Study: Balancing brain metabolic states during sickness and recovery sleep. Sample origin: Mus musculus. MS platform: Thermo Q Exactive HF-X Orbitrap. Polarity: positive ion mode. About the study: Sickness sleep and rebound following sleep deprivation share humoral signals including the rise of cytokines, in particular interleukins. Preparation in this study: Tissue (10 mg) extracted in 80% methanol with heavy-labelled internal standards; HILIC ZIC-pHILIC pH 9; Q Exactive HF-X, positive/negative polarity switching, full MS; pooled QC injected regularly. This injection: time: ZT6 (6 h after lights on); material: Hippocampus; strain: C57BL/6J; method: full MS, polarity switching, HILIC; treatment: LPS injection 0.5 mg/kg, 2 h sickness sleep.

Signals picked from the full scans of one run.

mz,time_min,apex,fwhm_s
102.0662,21.71,3.9e5,10
130.0975,21.71,3.8e5,7
100.0505,21.71,3.6e5,7
111.0804,21.77,2.8e5,91
217.1069,21.79,2.4e6,75
98.0712,21.82,1.7e6,5
140.0818,21.82,7.7e5,5
112.0869,21.82,7.2e5,5
73.0760,21.82,6.6e5,5
110.0712,21.82,5.0e5,5
137.0822,21.82,3.9e5,7
152.0818,21.82,3.1e5,5
130.1590,21.90,1.1e6,125
194.0845,21.96,1.9e6,21
98.0712,22.03,1.6e6,6
140.0817,22.03,1.0e6,5
73.0760,22.03,5.7e5,5
137.0821,22.03,4.7e5,9
87.0553,22.03,3.2e5,6
136.0869,22.03,3.1e5,10
152.0818,22.03,3.0e5,6
126.0661,22.03,3.0e5,6
125.0821,22.03,2.6e5,10
85.0760,22.05,1.6e6,5
112.0869,22.05,7.2e5,6
84.0556,22.05,6.6e5,8
110.0712,22.05,5.7e5,5
103.0865,22.05,4.8e5,8
122.0712,22.05,4.4e5,6
97.0760,22.05,4.4e5,6
111.0916,22.07,3.3e5,6
239.1387,22.17,5.2e6,64
135.1015,22.21,3.2e6,28
194.0844,22.21,2.0e6,15
85.0760,22.21,1.6e6,5
98.0712,22.21,8.0e5,5
104.1069,22.28,6.6e5,21
85.0760,22.30,1.3e6,3
171.1127,22.38,3.4e6,69
140.0819,22.47,5.1e6,5
112.0869,22.47,4.7e6,5
137.0822,22.47,4.2e6,5
110.0713,22.47,4.1e6,5
122.0713,22.47,3.7e6,3
97.0760,22.47,2.9e6,5
136.0870,22.47,2.7e6,5
101.0709,22.47,2.6e6,5
114.0662,22.47,2.6e6,23
152.0819,22.47,2.2e6,5
123.0665,22.47,2.0e6,10
163.0978,22.47,1.9e6,6
113.0709,22.47,1.7e6,5
125.0821,22.47,1.6e6,5
126.0662,22.47,1.5e6,5
138.0663,22.47,1.5e6,5
167.0928,22.47,1.4e6,5
95.0604,22.47,1.4e6,5
84.0556,22.47,1.4e6,5
83.0603,22.47,1.3e6,14
202.1086,22.47,1.3e6,7
176.0930,22.47,1.3e6,7
99.0552,22.47,1.2e6,5
111.0553,22.47,9.9e5,5
148.0869,22.47,9.4e5,7
109.0760,22.47,8.7e5,5
150.0662,22.47,8.0e5,5
195.0877,22.47,7.9e5,5
117.0658,22.47,7.2e5,7
127.0866,22.47,7.1e5,5
115.0866,22.47,6.7e5,5
209.1033,22.47,6.4e5,5
216.1240,22.47,6.0e5,8
192.0881,22.47,5.9e5,7
123.0553,22.47,5.8e5,5
187.0975,22.47,5.3e5,7
100.0505,22.47,5.2e5,5
184.1081,22.47,4.6e5,7
102.0662,22.47,4.6e5,5
130.0975,22.47,4.1e5,3
204.1239,22.47,4.1e5,5
143.0815,22.47,4.0e5,7
246.1342,22.47,3.4e5,5
100.0393,22.47,3.4e5,5
129.0658,22.47,3.4e5,5
87.0553,22.47,3.3e5,5
127.0502,22.47,3.2e5,10
221.1150,22.47,3.1e5,7
85.0760,22.49,1.7e6,6
194.0845,22.51,2.2e6,14
114.0661,22.59,2.4e6,5
130.1589,22.59,1.7e6,45
114.0662,22.66,2.0e6,21
85.0759,22.66,1.5e6,5
171.1126,22.70,3.6e6,19
217.1069,22.72,2.8e6,52
194.0844,22.72,2.5e6,23
135.1015,22.78,3.1e6,18
98.0712,22.80,8.2e5,3
140.0818,22.80,4.9e5,5
112.0869,22.80,3.9e5,6
122.0712,22.80,3.4e5,5
73.0760,22.82,3.1e5,6
111.0803,22.89,2.9e5,42
104.0705,22.97,3.2e6,173
194.0844,22.97,2.6e6,6
130.1590,22.99,1.6e6,11
171.1127,23.03,3.7e6,5
124.0968,23.03,1.9e6,8
85.0759,23.08,1.4e6,5
194.0845,23.16,2.7e6,13
132.1018,23.16,1.2e6,9
85.0760,23.16,5.2e5,3
98.0713,23.18,4.7e6,5
112.0869,23.18,2.5e6,5
140.0818,23.18,2.5e6,5
114.0662,23.18,2.4e6,175
110.0713,23.18,2.2e6,5
137.0822,23.18,2.1e6,8
122.0713,23.18,1.9e6,5
97.0761,23.18,1.4e6,6
136.0869,23.18,1.3e6,6
149.0822,23.18,1.3e6,6
165.0771,23.18,1.2e6,6
152.0819,23.18,1.1e6,5
113.0709,23.18,1.1e6,5
123.0665,23.18,1.1e6,6
95.0604,23.18,1.1e6,5
84.0556,23.18,9.9e5,5
151.0979,23.18,9.7e5,9
163.0978,23.18,9.6e5,6
138.0662,23.18,9.1e5,5
126.0662,23.18,9.0e5,6
154.0974,23.18,8.5e5,6
125.0821,23.18,8.2e5,5
167.0927,23.18,7.6e5,5
99.0553,23.18,7.5e5,5
161.0822,23.18,7.2e5,6
164.0932,23.18,6.7e5,6
191.0927,23.18,6.0e5,6
206.1034,23.18,5.8e5,5
108.0556,23.18,5.8e5,5
148.0869,23.18,5.5e5,6
181.1083,23.18,5.4e5,6
202.1084,23.18,5.3e5,7
156.0768,23.18,5.2e5,6
176.0929,23.18,5.1e5,5
111.0553,23.18,5.0e5,6
134.0713,23.18,4.7e5,6
117.0658,23.18,4.6e5,6
109.0760,23.18,4.5e5,5
127.0866,23.18,4.4e5,5
178.1088,23.18,4.2e5,6
150.0662,23.18,4.2e5,5
139.0978,23.18,4.0e5,9
135.0665,23.18,3.9e5,6
100.0505,23.18,3.7e5,5
232.1188,23.18,3.6e5,6
177.1131,23.18,3.5e5,7
209.1032,23.18,3.5e5,5
115.0866,23.18,3.4e5,8
129.0658,23.18,3.0e5,5
216.1239,23.18,2.6e5,7
184.1081,23.18,2.6e5,6
85.0760,23.26,1.9e6,5
103.0866,23.26,5.5e5,9
111.0916,23.26,4.5e5,15
85.0760,23.35,5.4e5,5
130.1590,23.41,1.8e6,23
104.0705,23.43,3.8e6,28
239.1387,23.45,4.8e6,38
124.0969,23.45,1.5e6,7
85.0759,23.49,2.3e6,5
98.0712,23.49,9.1e5,5
110.0711,23.49,5.0e5,5
76.0392,23.49,3.3e5,6
85.0759,23.56,1.9e6,5
98.0712,23.56,8.9e5,5
84.0556,23.56,6.1e5,5
110.0712,23.56,5.4e5,5
112.0868,23.56,4.7e5,5
97.0760,23.56,3.9e5,5
104.0705,23.60,4.3e6,11
194.0844,23.62,3.2e6,25
239.1388,23.68,4.8e6,11
85.0760,23.72,7.1e5,5
111.0803,23.72,2.6e5,30
98.0712,23.75,2.8e6,5
140.0818,23.75,1.4e6,5
122.0712,23.75,1.3e6,5
137.0821,23.75,1.2e6,7
112.0869,23.75,1.2e6,5
110.0712,23.75,1.1e6,6
113.0709,23.75,9.0e5,5
179.0927,23.75,8.6e5,7
84.0556,23.75,7.4e5,5
97.0760,23.75,6.8e5,7
136.0869,23.75,6.4e5,5
152.0818,23.75,5.5e5,5
163.0978,23.75,5.4e5,7
165.0770,23.75,5.0e5,8
125.0821,23.75,4.7e5,7
111.0553,23.75,4.3e5,5
138.0661,23.75,4.3e5,5
126.0661,23.75,3.9e5,5
154.0974,23.75,3.9e5,7
176.0927,23.75,3.6e5,6
167.0927,23.75,3.5e5,7
202.1082,23.75,3.2e5,6
156.0767,23.75,3.1e5,8
155.0927,23.75,2.9e5,7
150.0661,23.75,2.8e5,6
206.1032,23.75,2.7e5,8
194.0845,23.79,3.5e6,11
85.0760,23.83,1.2e6,5
103.0865,23.83,2.7e5,11
104.0705,23.94,3.8e6,23
98.0713,23.94,2.2e6,5
130.1590,23.94,2.0e6,28
85.0760,23.94,1.6e6,5
112.0869,23.94,1.3e6,5
99.0552,23.94,9.4e5,5
110.0712,23.94,8.1e5,5
140.0818,23.94,7.8e5,5
84.0556,23.94,7.0e5,5
122.0712,23.94,6.5e5,5
137.0822,23.94,5.8e5,8
103.0866,23.94,5.2e5,6
97.0760,23.94,5.0e5,5
73.0760,23.94,4.2e5,5
136.0869,23.94,3.9e5,7
126.0662,23.94,3.4e5,5
152.0818,23.94,2.9e5,5
125.0821,23.94,2.9e5,5
212.0983,23.96,3.5e5,5
124.0969,24.06,1.6e6,7
137.0821,24.10,3.8e5,11
171.1127,24.12,4.5e6,72
239.1387,24.14,4.9e6,101
104.0705,24.14,4.2e6,8
118.0862,24.14,2.5e6,38
132.1018,24.17,1.4e6,112
104.0705,24.19,4.1e6,6
118.0862,24.29,2.6e6,9
104.0705,24.33,4.2e6,18
98.0712,24.33,9.0e5,10
111.0804,24.35,2.7e5,38
112.0868,24.38,8.9e5,9
126.1024,24.38,6.4e5,8
110.0712,24.38,6.0e5,11
103.0865,24.38,5.9e5,9
97.0760,24.38,4.4e5,9
122.0712,24.38,4.2e5,10
111.0915,24.38,3.9e5,6
151.0978,24.38,3.3e5,8
163.0977,24.38,3.0e5,7
98.0712,24.54,1.0e6,5
73.0759,24.54,4.1e5,5
111.0803,24.57,2.7e5,26
104.0705,24.63,4.6e6,8
130.1590,24.63,2.4e6,41
98.0712,24.67,1.0e6,7
110.0712,24.67,7.8e5,5
112.0869,24.67,7.4e5,5
122.0712,24.67,5.2e5,5
85.0760,24.69,1.2e6,5
190.1072,24.80,1.6e6,113
98.0712,24.82,1.4e6,5
112.0868,24.82,1.1e6,5
110.0712,24.82,8.9e5,5
122.0712,24.82,6.5e5,5
140.0818,24.82,6.5e5,5
97.0760,24.82,5.0e5,5
104.0705,24.88,4.8e6,14
124.0969,24.90,1.6e6,5
98.0712,24.92,3.3e6,5
140.0818,24.92,1.8e6,5
122.0712,24.92,1.5e6,5
112.0869,24.92,1.4e6,5
110.0712,24.92,1.3e6,3
113.0709,24.92,9.2e5,5
136.0869,24.92,8.1e5,8
97.0760,24.92,7.9e5,5
123.0665,24.92,7.5e5,10
84.0556,24.92,7.1e5,5
152.0818,24.92,6.4e5,8
163.0977,24.92,6.4e5,8
149.0822,24.92,6.3e5,3
125.0821,24.92,5.8e5,9
138.0662,24.92,5.7e5,5
95.0603,24.92,5.3e5,5
126.0661,24.92,5.1e5,5
167.0927,24.92,4.9e5,5
175.0978,24.92,4.3e5,8
176.0928,24.92,4.1e5,5
111.0552,24.92,3.9e5,6
206.1032,24.92,3.3e5,8
202.1084,24.92,3.2e5,8
209.1032,24.92,3.0e5,9
218.1032,24.92,2.9e5,6
127.0865,24.92,2.9e5,6
109.0760,24.92,2.8e5,6
148.0869,24.92,2.8e5,5
126.1025,24.96,4.3e5,7
103.0865,24.96,3.9e5,9
85.0760,24.99,1.5e6,8
130.1590,25.03,2.8e6,21
104.0705,25.15,4.5e6,9
85.0759,25.17,2.0e6,6
103.0865,25.17,4.2e5,7
98.0712,25.19,1.2e6,5
140.0817,25.19,7.1e5,5
122.0712,25.19,5.0e5,5
110.0712,25.19,4.7e5,5
112.0868,25.19,4.7e5,5
125.0821,25.19,3.2e5,6
136.0868,25.19,3.0e5,7
152.0818,25.19,2.8e5,7
97.0760,25.19,2.6e5,5
194.0845,25.28,4.4e6,65
190.1072,25.34,1.7e6,26
112.0869,25.34,5.6e5,10
132.1018,25.38,1.2e6,23
98.0712,25.43,7.1e5,10
85.0760,25.43,5.6e5,7
110.0712,25.43,5.5e5,10
97.0760,25.43,2.8e5,6
136.0215,25.45,1.0e6,9
190.1073,25.51,1.8e6,10
124.0969,25.59,1.7e6,6
103.0865,25.70,1.1e6,6
85.0760,25.74,3.4e6,7
112.0868,25.74,1.2e6,7
110.0712,25.74,1.1e6,7
126.1025,25.74,7.4e5,8
122.0712,25.74,5.7e5,7
111.0916,25.74,4.0e5,5
76.0392,25.74,3.9e5,8
136.0868,25.74,3.0e5,7
163.0977,25.74,3.0e5,9
137.0821,25.74,3.0e5,6
138.1025,25.74,2.8e5,5
104.0705,25.76,5.3e6,16
171.1127,25.76,5.1e6,9
84.0556,25.76,5.1e5,9
140.0817,25.76,5.0e5,9
97.0760,25.76,4.4e5,8
101.0345,25.76,2.6e5,8
118.0861,25.78,3.2e6,66
190.1072,25.78,1.6e6,10
98.0712,25.78,1.3e6,7
73.0759,25.78,6.2e5,5
98.0712,25.87,5.4e6,5
112.0868,25.87,3.0e6,5
190.1072,25.87,2.4e6,6
140.0818,25.87,1.6e6,5
110.0712,25.87,9.2e5,5
151.0971,25.87,8.6e5,5
123.0665,25.87,7.1e5,11
122.0712,25.87,6.5e5,5
168.0688,25.87,6.3e5,5
136.0869,25.87,6.2e5,5
117.0657,25.87,5.2e5,6
97.0760,25.87,5.1e5,5
95.0603,25.87,5.0e5,5
167.0927,25.87,4.9e5,9
152.0818,25.87,4.9e5,5
138.0662,25.87,4.3e5,5
202.1083,25.87,4.1e5,6
126.0662,25.87,3.8e5,5
209.1032,25.87,3.7e5,5
89.0709,25.87,3.7e5,5
191.0927,25.87,3.5e5,8
176.0925,25.87,3.4e5,5
232.1186,25.87,3.3e5,9
125.0821,25.87,3.3e5,7
127.0865,25.87,3.0e5,5
184.1080,25.87,2.7e5,6
190.1072,25.95,1.6e6,6
110.0712,25.97,6.8e5,5
85.0760,25.97,5.8e5,5
